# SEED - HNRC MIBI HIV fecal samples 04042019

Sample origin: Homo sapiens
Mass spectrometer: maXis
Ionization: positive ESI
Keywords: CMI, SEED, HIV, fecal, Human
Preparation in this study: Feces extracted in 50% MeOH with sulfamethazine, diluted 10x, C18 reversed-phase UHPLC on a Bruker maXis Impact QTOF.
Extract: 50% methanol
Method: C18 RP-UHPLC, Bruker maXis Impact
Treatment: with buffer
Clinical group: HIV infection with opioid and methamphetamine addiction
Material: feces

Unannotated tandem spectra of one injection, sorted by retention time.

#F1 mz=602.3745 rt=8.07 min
89.0615 4
133.0863 1
213.0911 1
566.8391 1
599.3699 2
602.3773 100

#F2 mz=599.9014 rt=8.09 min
89.0633 79
133.0869 100
156.0810 45

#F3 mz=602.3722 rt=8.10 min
89.0599 3
499.2342 2
599.8707 2
602.3713 100

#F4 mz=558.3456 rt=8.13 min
133.0843 2
147.0789 2
555.3372 2
556.3583 3
556.4582 2
558.3458 100

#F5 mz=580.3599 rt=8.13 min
133.0881 5
519.2607 4
580.3578 100

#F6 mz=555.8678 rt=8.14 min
124.9394 76
133.0849 100
185.9936 84
553.4091 93

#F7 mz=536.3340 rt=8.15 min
89.0600 6
95.0841 3
120.9653 8
133.0843 3
164.0074 6
211.0757 4
213.0920 5
533.3905 3
536.3334 100

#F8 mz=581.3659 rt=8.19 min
301.2115 11
581.3678 100

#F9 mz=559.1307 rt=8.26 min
207.0317 5
223.0639 10
224.0651 8
225.0631 12
266.9991 5
269.0019 7
281.0468 9
283.0514 9
287.0086 9
301.2120 14
355.0710 8
356.0742 9
357.0669 17
559.1297 100

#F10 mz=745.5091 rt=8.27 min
128.9516 1
177.1140 3
309.2933 1
310.2867 2
351.2256 3
745.5092 100

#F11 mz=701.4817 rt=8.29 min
168.1099 1
184.0744 1
309.2783 1
310.2794 1
701.4810 100

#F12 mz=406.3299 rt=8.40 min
293.1321 18
321.2082 77
322.2174 15
339.2214 27
360.3254 100
361.3252 24
406.3258 32

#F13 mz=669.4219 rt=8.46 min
415.2772 3
667.4054 2
669.4193 100

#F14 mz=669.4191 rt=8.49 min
177.1091 2
254.8295 2
285.2464 4
637.4354 3
669.4193 100

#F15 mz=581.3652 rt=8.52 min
514.3497 2
581.3658 100

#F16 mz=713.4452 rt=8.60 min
128.0728 4
255.2151 6
619.4340 3
692.5585 6
693.5654 7
694.5769 72
695.5096 4
695.5831 25
696.5892 8
710.4925 5
711.4313 11
711.5264 7
711.9318 3
713.4447 100

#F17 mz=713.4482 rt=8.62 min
128.9533 3
177.1149 3
255.2096 7
619.4340 4
692.5547 6
693.5526 3
694.5770 35
695.5825 20
696.5929 3
711.4473 5
711.9445 4
713.4470 100

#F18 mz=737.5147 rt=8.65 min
89.0602 3
133.0882 4
363.3040 3
567.5045 6
641.4200 5
669.4193 4
734.4402 7
737.5176 100

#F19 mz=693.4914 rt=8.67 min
177.1145 2
233.1888 3
277.2161 2
659.4120 3
676.5655 6
689.9419 2
690.4227 11
690.9302 5
691.4897 4
693.4917 100

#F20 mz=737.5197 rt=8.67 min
407.3073 4
429.2913 4
567.4966 15
641.4215 5
700.3934 4
734.4546 5
737.5167 100

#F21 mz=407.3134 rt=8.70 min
293.1371 5
405.1816 3
405.2626 100
407.3110 11

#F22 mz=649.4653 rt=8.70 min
226.2543 7
233.1895 2
254.2115 2
268.2768 7
278.2210 2
327.2287 5
351.1526 2
646.3974 13
646.9077 9
647.4010 4
647.9039 3
649.4667 100

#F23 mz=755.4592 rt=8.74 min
117.0966 6
177.1144 5
184.0727 4
216.9224 5
277.2177 9
313.2779 7
603.4011 5
659.4263 7
752.5375 9
753.5342 11
755.4550 100

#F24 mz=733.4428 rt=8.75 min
133.0872 5
184.0746 14
198.8631 4
226.2513 4
233.1836 6
277.2126 7
306.2874 7
339.2699 5
340.2803 4
355.2125 7
414.3008 24
415.3098 6
416.3142 4
733.4415 100

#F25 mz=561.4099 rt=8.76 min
120.9644 7
164.0085 9
184.8875 6
233.1875 5
558.3386 4
559.1351 10
559.4254 5
559.5144 5
561.4109 100

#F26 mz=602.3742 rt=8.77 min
164.0109 15
254.2081 18
502.8092 25
503.8124 22
600.4798 13
602.3771 100

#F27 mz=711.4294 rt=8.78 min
89.0598 2
128.0717 2
177.1102 3
199.1525 2
277.2172 7
407.1991 3
693.5701 3
694.5779 6
695.5851 7
708.9633 2
709.5043 4
711.4261 100

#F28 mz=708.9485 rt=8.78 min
133.0844 41
147.0803 47
233.1866 51
255.2134 30
277.2172 57
333.2003 49
377.2157 25
566.5457 34
568.5244 43
681.4242 35
694.5710 100
695.5834 29
708.9547 41

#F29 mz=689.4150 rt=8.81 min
226.2520 2
233.1853 2
268.2721 2
277.2231 2
407.2018 2
451.2330 2
495.2549 2
633.1556 2
634.1475 1
659.4130 2
686.4489 2
687.4380 3
687.5110 1
689.4170 100

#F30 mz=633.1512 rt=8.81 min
223.0633 9
224.0661 4
225.0610 4
267.0031 3
268.9964 4
283.0520 7
285.0118 3
299.0694 3
355.0711 7
356.0711 6
357.0681 20
358.0688 6
373.0963 4
633.1483 100

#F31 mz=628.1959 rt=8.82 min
223.0644 44
225.0445 12
266.9997 23
281.0518 30
285.0120 18
299.0621 17
341.0175 17
355.0703 100
356.0719 30
357.0683 19
359.0282 12
371.1014 16
625.3920 58
626.3970 30

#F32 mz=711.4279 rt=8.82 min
89.0613 10
252.8762 10
255.2169 12
277.2155 17
367.3193 52
368.3215 18
667.9048 11
668.4022 11
692.5484 13
694.5759 40
695.5837 11
708.4511 11
709.4817 12
711.4258 100

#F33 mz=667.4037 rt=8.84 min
121.0640 1
133.0838 2
165.0919 2
233.1905 3
277.2148 2
311.1849 2
407.2072 2
451.2315 2
494.4912 1
523.4889 3
524.5024 12
525.5015 4
664.9252 2
667.4030 100

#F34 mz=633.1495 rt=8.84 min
223.0670 10
224.0662 5
225.0607 8
266.9975 9
282.0528 5
285.0069 6
301.0632 7
355.0705 8
356.0697 11
357.0701 15
358.0682 10
630.3738 11
630.8793 7
633.1495 100

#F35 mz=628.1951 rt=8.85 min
207.0338 7
223.0645 24
225.0445 10
266.9991 15
281.0508 14
285.0126 15
299.0606 11
341.0205 12
355.0702 50
356.0725 15
371.1022 12
372.1024 7
625.3921 100
626.3979 41

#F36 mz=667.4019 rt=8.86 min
233.1910 9
240.2692 5
277.2188 8
312.2941 6
355.2609 4
494.4971 4
523.4925 7
524.5040 37
525.5085 16
526.5073 3
664.4382 5
664.4756 4
665.4940 3
667.4045 100

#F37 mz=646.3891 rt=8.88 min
121.0640 13
159.0806 5
165.0892 4
184.8890 10
233.1904 4
277.2173 6
363.1837 5
451.2326 4
495.2463 5
644.4074 4
646.3886 100

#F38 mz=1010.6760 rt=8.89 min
254.2149 2
255.2170 2
256.2202 1
298.2388 2
299.2442 1
666.6491 1
807.5242 1
989.7071 1
990.7068 1
1006.6609 2
1007.6266 1
1007.6675 1
1010.6737 100

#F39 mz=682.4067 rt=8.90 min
165.0934 4
233.1886 3
234.1947 2
277.2145 3
407.2061 3
451.2311 2
495.2530 2
516.8228 2
645.3940 3
668.5563 4
669.5626 2
682.4078 100

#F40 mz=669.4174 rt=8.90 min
355.2696 2
524.5031 7
525.5038 14
526.5147 3
652.5688 3
666.5380 2
667.4020 11
667.9072 5
669.4180 100

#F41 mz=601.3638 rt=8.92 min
121.0647 1
133.0826 1
147.0817 1
233.1904 3
266.2890 1
277.2184 1
311.1805 1
407.2018 1
451.2297 1
509.2324 1
598.3924 1
598.4510 3
599.4511 1
601.3644 100

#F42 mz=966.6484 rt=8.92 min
254.2128 2
255.2184 2
298.2377 1
299.2363 1
945.6749 2
946.6783 1
963.6240 2
964.6329 1
966.6483 100

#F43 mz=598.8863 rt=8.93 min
121.0659 73
171.0998 29
184.8913 40
233.1907 90
261.1468 43
266.2845 35
277.2173 100
318.2191 52
407.2108 29
451.2300 33
476.2723 34
595.4406 28
596.4484 32
597.3691 31

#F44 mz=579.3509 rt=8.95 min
89.0606 1
121.0638 1
133.0862 1
147.0815 2
161.1343 1
165.0917 1
184.8845 1
233.1875 2
234.1941 1
277.2160 1
305.2524 1
311.1881 1
577.3773 1
579.3507 100

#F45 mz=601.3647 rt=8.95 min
121.1012 3
266.2815 4
598.4477 8
599.4611 8
601.3640 100

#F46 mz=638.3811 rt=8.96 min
109.1023 3
147.1219 3
159.1178 2
279.2322 3
559.4724 4
635.1406 4
636.1544 3
638.3826 100

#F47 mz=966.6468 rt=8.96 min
80.0557 4
133.0847 6
186.1233 5
255.2159 5
962.6310 6
963.6201 5
966.6492 100

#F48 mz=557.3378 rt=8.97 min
109.1030 1
121.0652 2
233.1899 1
234.1948 1
244.8446 1
299.0628 1
308.3040 1
557.3377 100

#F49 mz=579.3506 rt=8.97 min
80.9457 3
121.0634 5
133.0875 3
233.1902 10
247.2026 3
277.2161 7
291.2362 3
541.4584 4
558.4653 3
559.4185 3
579.3519 100

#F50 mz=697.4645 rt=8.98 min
255.2126 2
641.4130 2
642.4129 1
661.4378 1
676.5596 1
678.5856 15
679.5814 9
694.5120 3
694.5825 5
695.5685 3
697.4656 100

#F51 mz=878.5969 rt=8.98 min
254.2119 2
255.2171 1
280.2753 1
298.2389 1
299.2409 1
857.6166 1
858.6192 1
878.5956 100

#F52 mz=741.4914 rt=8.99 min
306.2782 6
567.5144 5
599.4346 5
738.5900 4
739.5472 5
741.4909 100

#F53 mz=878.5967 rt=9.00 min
254.2101 1
255.2145 1
298.2391 1
675.4469 1
878.5964 100

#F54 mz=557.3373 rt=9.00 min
233.1878 4
277.2139 4
554.4109 3
557.3365 100

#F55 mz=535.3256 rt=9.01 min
80.9498 3
142.0280 4
159.1211 2
184.8879 6
209.1182 2
233.1893 5
242.8478 3
282.2829 7
299.3057 2
309.2811 2
495.3003 5
507.3007 2
535.3246 100

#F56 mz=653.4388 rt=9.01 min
184.8928 3
240.2690 4
597.4554 3
619.4263 5
650.4567 3
653.4395 100

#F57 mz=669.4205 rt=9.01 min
295.2260 2
669.4173 100

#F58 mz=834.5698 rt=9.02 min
254.2135 2
255.2158 1
814.5863 1
834.5702 100

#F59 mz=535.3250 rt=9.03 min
95.0869 6
142.0267 8
282.2770 12
299.3025 8
397.3837 5
495.3008 100
496.3113 26
497.3084 6
535.3229 54

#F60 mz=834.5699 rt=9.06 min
89.0604 1
115.0750 1
283.0207 1
814.5863 1
831.5351 1
834.5702 100

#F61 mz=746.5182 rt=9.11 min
746.3654 1
746.5173 100

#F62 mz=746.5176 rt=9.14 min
164.9222 1
222.8809 1
240.2714 1
282.2893 1
746.5173 100

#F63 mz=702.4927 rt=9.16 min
449.2867 1
702.4919 100

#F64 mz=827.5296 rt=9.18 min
142.9368 1
226.2524 2
233.1894 1
268.2750 7
269.2795 1
277.2148 1
566.5512 6
567.5485 1
827.5275 100

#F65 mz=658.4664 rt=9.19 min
405.2596 1
658.4655 100

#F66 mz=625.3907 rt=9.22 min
393.9705 3
477.9895 5
540.0066 13
558.0178 4
622.0287 100
623.0310 25
625.3917 13

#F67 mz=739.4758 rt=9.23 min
133.0902 1
164.9202 2
266.2851 1
310.3122 1
445.3268 1
550.4875 1
669.4180 1
736.2764 1
736.5332 24
737.4153 1
737.5345 9
737.6540 1
739.4736 100

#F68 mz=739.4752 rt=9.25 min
164.9217 2
306.2761 1
342.7723 1
567.4941 1
669.4243 2
736.5368 18
737.5309 10
739.4739 100

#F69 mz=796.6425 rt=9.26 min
165.0915 4
177.1149 3
184.0724 4
233.1947 5
240.2699 49
241.2736 4
277.2182 11
278.2180 3
282.2908 100
283.2944 20
536.4948 4
737.5380 3
796.6404 53

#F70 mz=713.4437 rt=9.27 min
262.2515 11
280.2599 3
412.2865 3
414.2964 5
427.3133 3
516.4779 4
517.4769 3
534.4771 4
677.4775 3
694.5735 4
710.1628 7
711.1607 6
711.4268 3
713.4454 100

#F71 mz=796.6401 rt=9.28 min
133.0864 3
233.1911 6
240.2690 58
241.2748 6
277.2179 12
278.2199 5
282.2910 100
283.2926 17
536.5087 3
796.6428 53

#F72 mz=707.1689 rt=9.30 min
223.0645 5
281.0512 5
283.0493 4
341.0221 4
342.0191 3
343.0132 4
355.0686 9
356.0654 5
357.0666 13
358.0705 4
373.1010 3
428.2831 4
430.0870 3
707.1682 100

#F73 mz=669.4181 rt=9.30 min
147.0660 2
149.0465 3
161.1320 3
221.0874 3
225.0426 2
267.0002 3
341.0187 9
342.0193 4
355.2597 4
357.2827 4
359.0280 3
427.3161 2
429.0896 5
669.4186 100

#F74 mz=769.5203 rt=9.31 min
254.2835 6
401.2221 5
708.1704 4
767.5604 5
767.9745 4
769.5268 100

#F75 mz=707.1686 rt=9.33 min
268.0042 5
281.0513 7
299.0613 5
301.0581 8
341.0142 6
343.0182 8
355.0718 16
355.2712 5
356.0676 5
357.0696 7
428.2841 6
429.2925 5
705.4898 5
707.1701 100

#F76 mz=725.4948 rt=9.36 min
162.1319 3
276.2702 5
296.3064 4
669.4170 4
722.1409 3
722.4662 6
722.5189 4
722.8109 5
723.5024 13
723.5598 4
725.4974 100

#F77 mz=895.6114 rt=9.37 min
227.2008 5
294.2896 2
891.6694 2
892.6644 2
895.6132 100

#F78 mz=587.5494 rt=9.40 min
587.4441 2
587.5491 100

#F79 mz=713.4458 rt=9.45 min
158.0804 5
211.1498 6
215.1784 5
243.1717 5
252.1604 5
321.2601 7
322.2634 5
332.2235 4
339.2688 21
340.2735 5
414.3017 56
415.3036 20
677.4727 7
713.4446 100

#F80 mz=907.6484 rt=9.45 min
266.2833 5
308.3073 6
309.2799 3
310.2851 4
719.5194 3
907.6474 100

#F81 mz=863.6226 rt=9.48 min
233.1875 2
266.2816 8
277.2197 2
308.3071 18
309.2799 2
309.3137 3
310.2862 2
559.4079 1
695.5257 4
696.5261 3
697.5401 3
698.5414 1
861.5991 2
863.6218 100

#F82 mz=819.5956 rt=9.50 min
266.2864 2
308.3101 3
309.2796 2
310.2829 1
655.4862 1
817.5579 1
819.5955 100

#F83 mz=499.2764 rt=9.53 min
184.8877 8
499.2753 100

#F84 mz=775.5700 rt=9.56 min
184.0751 1
266.2916 1
604.4321 2
625.4205 2
719.5228 3
773.3655 1
773.5662 1
775.5703 100

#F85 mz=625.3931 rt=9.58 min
393.9703 4
475.9941 3
477.9903 5
540.0049 13
558.0188 4
622.0289 100
623.0316 27
625.3929 22

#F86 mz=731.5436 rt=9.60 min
310.3231 2
319.2412 2
337.2523 8
338.2581 2
412.2869 11
413.2893 4
414.2998 3
436.2859 8
641.4425 2
671.4626 5
672.4650 3
716.5226 16
717.5250 4
731.5439 100

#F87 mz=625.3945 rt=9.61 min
477.9883 6
540.0070 14
558.0176 4
622.0287 100
623.0319 25
625.3933 25

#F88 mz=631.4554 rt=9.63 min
145.0630 1
217.1209 1
228.2075 1
231.1399 1
233.1569 1
237.2206 1
257.1575 1
266.2485 1
295.2440 1
313.2186 8
314.2170 1
323.2548 4
355.0723 1
631.4553 100

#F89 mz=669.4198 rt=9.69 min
80.9484 1
201.1659 1
309.2662 1
339.2703 1
414.3009 2
606.5435 1
641.4386 2
642.4559 2
652.4377 1
669.4180 100

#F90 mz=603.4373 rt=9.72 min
89.9658 5
116.9923 5
174.0647 6
253.1196 6
266.2968 4
267.1326 34
284.8142 6
319.2198 7
324.2039 100
325.2077 10
557.5104 12
601.4145 18
601.4826 17
603.4350 92

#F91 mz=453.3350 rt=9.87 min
184.8889 4
187.0361 100
188.0395 14
380.4234 4
450.2921 36
451.2962 9
453.3364 10
